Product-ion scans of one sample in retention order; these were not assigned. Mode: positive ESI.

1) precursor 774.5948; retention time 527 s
mz = 89.0560,133.0850,177.1083,179.1331,184.0733,185.0757,282.2788,299.2917,508.5439,523.5941,629.5497,632.6489,633.5800,774.5987
RA = 10,23,10,6,100,18,7,8,7,8,14,8,8,9

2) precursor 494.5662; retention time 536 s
mz = 107.0542,111.0542,120.0789,184.0767,184.1135,198.2242,268.3006,272.1731,287.9394,333.2988,377.8559,399.7801,403.2334,494.5650
RA = 10,10,12,10,11,12,10,11,11,11,10,10,11,100

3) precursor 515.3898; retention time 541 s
mz = 95.0849,113.1272,124.0849,173.0953,195.0881,216.0520,239.0987,241.1132,279.1531,349.2383,499.2353,512.4325,512.5602,515.3899
RA = 21,11,11,14,15,12,11,11,11,11,12,11,15,100

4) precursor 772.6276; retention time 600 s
mz = 184.0728,185.0750,252.2661,264.2668,341.3029,562.5518,563.5456,574.5593,575.5543,592.5674,627.5428,628.5337,629.5518,630.5461
RA = 100,6,6,27,7,6,6,18,10,9,8,7,5,5

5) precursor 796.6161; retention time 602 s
mz = 162.9607,184.0736,186.0823,264.2668,265.2651,321.8655,522.5967,602.5867,654.5561,655.5687,656.5775,782.6559,794.6127,796.6264
RA = 9,100,6,12,5,6,7,9,7,13,7,9,15,9

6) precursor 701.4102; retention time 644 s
mz = 86.0949,110.0779,123.0903,133.0885,184.0740,185.0801,271.2585,311.3149,339.2838,457.7964,563.5532,605.5438,606.5546,701.4075
RA = 9,9,11,9,100,10,9,14,10,9,10,14,15,37

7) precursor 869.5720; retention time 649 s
mz = 124.0866,149.0731,150.0674,165.1122,166.1171,184.0768,205.1107,205.1440,206.1390,207.1237,207.1545,208.1128,209.1036,211.1701
RA = 9,6,18,15,11,12,6,9,8,100,6,27,37,8

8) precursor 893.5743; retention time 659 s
mz = 127.8775,227.1365,228.1258,228.1881,229.0680,229.1058,229.1427,230.1387,231.1249,232.1069,232.1301,233.0724,233.1072,233.1725
RA = 8,10,10,10,10,12,8,100,51,10,8,8,12,9

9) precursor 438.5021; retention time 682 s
mz = 109.1061,124.0826,140.0689,191.0746,214.2557,221.0622,239.9507,293.1637,305.2496,311.2939,377.3764,393.3668,423.4134,438.5013
RA = 11,10,13,12,11,12,10,10,11,10,11,11,12,100

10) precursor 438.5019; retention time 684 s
mz = 81.0742,97.0665,114.0998,154.1698,165.1341,174.1431,176.0844,186.2153,191.1436,212.2299,337.2042,338.2234,369.1280,438.5032
RA = 13,12,15,16,13,15,14,12,14,14,12,11,13,100

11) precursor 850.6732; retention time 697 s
mz = 113.0679,184.0751,184.1322,185.0748,264.2784,280.2899,323.2826,339.3169,392.3032,442.2999,578.2441,813.4833,848.6058,850.6702
RA = 5,22,6,5,8,6,6,5,5,5,5,5,6,100

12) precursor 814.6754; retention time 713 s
mz = 184.0732,185.0772,264.2674,282.2807,370.3716,444.3302,616.6029,617.6149,634.6157,635.6154,638.6135,673.6268,797.6642,812.6130
RA = 100,18,28,7,5,5,21,5,14,6,9,5,6,6

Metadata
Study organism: Pseudomonas aeruginosa group
Acquired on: maXis
This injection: setting: pH 6; health: cystic fibrosis; material: sputum culture in artificial CF medium
Data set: WinCF pH Experiments
